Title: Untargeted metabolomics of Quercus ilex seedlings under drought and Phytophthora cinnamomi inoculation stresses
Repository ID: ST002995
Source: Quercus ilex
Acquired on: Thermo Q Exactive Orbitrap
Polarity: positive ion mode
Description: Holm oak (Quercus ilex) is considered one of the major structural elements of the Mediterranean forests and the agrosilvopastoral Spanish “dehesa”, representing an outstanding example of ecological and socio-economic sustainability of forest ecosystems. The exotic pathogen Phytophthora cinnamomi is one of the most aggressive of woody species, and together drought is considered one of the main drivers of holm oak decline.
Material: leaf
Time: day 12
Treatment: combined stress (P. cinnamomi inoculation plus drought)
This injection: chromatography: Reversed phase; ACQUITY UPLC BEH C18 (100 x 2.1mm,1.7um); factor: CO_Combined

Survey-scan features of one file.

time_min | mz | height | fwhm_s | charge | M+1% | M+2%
4.35 | 358.269 | 1.2e6 | 3 | 1 | 20 | -
4.35 | 403.157 | 9.1e6 | 3 | 1 | 17 | 2
4.35 | 398.201 | 7.5e6 | 3 | 1 | 18 | 3
4.35 | 457.191 | 6.5e6 | 3 | 1 | 22 | 4
4.35 | 474.217 | 5.9e6 | 3 | 1 | 21 | 4
4.35 | 222.076 | 4.8e6 | 3 | 1 | 12 | -
4.35 | 439.180 | 2.3e6 | 2 | 1 | 19 | -
4.36 | 219.122 | 2.5e6 | 3 | 1 | 11 | -
4.36 | 248.072 | 1.8e6 | 3 | 2 | 18 | -
4.36 | 339.166 | 1.5e6 | 2 | - | - | -
4.37 | 449.162 | 8.5e6 | 3 | 1 | 19 | 4
4.37 | 511.178 | 5.8e6 | 2 | 1 | 24 | 5
4.37 | 506.222 | 2.1e6 | 3 | 1 | 25 | -
4.37 | 153.127 | 1.5e6 | 3 | 1 | 14 | -
4.37 | 349.183 | 1.9e6 | 4 | 1 | 16 | -
4.38 | 123.044 | 9.0e6 | 3 | 1 | 8 | -
4.38 | 203.068 | 5.0e6 | 2 | 1 | 11 | -
4.38 | 163.075 | 4.5e6 | 3 | 1 | 10 | -
4.38 | 227.125 | 4.0e6 | 3 | 1 | 11 | -
4.38 | 201.052 | 3.7e6 | 3 | 1 | 11 | -
4.38 | 347.131 | 2.5e6 | 3 | 1 | 12 | -
4.38 | 187.133 | 2.2e6 | 3 | 1 | 12 | -
4.38 | 344.227 | 1.9e6 | 4 | 1 | 16 | -
4.38 | 198.112 | 1.4e6 | 3 | - | - | -
4.38 | 342.175 | 1.3e6 | 3 | - | - | -
4.38 | 171.099 | 1.2e6 | 3 | - | - | -
4.38 | 371.167 | 3.0e6 | 3 | 1 | 19 | -
4.39 | 153.054 | 4.2e6 | 3 | 1 | 9 | -
4.39 | 134.996 | 5.4e6 | 21 | - | - | -
4.39 | 120.966 | 1.2e6 | 92 | - | - | -
4.39 | 165.091 | 1.2e6 | 6 | - | - | -
4.40 | 441.172 | 2.6e6 | 3 | 1 | 21 | -
4.40 | 521.183 | 6.0e6 | 3 | 1 | 21 | 4
4.41 | 249.073 | 7.8e6 | 3 | 1 | 12 | -
4.42 | 223.094 | 4.9e6 | 3 | 1 | 11 | -
4.42 | 169.086 | 3.2e6 | 3 | 1 | 11 | -
4.42 | 470.369 | 2.7e6 | 3 | 1 | 30 | -
4.42 | 201.112 | 2.0e6 | 3 | 1 | 10 | -
4.42 | 322.173 | 2.2e6 | 3 | 1 | 15 | -
4.42 | 129.091 | 2.0e6 | 4 | 1 | 8 | -
